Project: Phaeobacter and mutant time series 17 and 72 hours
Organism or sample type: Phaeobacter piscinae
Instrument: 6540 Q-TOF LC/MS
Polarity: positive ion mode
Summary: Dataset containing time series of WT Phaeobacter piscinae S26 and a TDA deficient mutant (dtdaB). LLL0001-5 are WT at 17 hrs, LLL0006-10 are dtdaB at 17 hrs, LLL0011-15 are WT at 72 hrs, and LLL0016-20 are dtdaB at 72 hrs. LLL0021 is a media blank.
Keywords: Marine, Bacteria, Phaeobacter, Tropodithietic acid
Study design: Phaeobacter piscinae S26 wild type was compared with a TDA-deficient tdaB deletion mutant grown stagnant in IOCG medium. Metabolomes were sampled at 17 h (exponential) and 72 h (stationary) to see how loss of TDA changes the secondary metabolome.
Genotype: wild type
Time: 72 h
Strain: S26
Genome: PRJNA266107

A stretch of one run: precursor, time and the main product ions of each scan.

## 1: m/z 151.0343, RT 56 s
66.0190=42
68.9814=40
110.0089=100

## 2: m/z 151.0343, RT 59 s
66.0189=41
68.9817=30
110.0090=100

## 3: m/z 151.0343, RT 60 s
66.0190=35
68.9815=43
110.0091=100

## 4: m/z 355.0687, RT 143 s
56.9645=22
153.0231=13
197.0123=100

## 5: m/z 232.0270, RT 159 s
56.9645=58
57.0697=25
81.9606=8
84.9598=11
97.9913=7
117.0011=10
129.0185=7
144.9954=100
158.0979=6

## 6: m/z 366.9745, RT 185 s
75.0221=5
82.9942=10
94.9956=4
110.9903=15
134.9903=7
138.9668=22
150.9670=88
166.9617=62
193.9827=6
194.9566=100
230.9921=6
286.9858=5

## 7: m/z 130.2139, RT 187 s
41.0384=100
43.0537=62

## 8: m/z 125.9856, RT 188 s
40.9696=65
56.9706=4
84.9345=12
84.9599=100

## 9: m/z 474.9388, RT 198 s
118.9383=11
139.0195=22
186.2205=27
248.9660=100
249.1300=6
284.9375=10

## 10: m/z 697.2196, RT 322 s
186.2216=10
360.1072=86
697.2238=100

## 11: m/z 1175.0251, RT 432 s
522.5962=27
1175.0300=100

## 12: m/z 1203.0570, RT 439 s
522.5955=22
523.6020=1
1203.0614=100
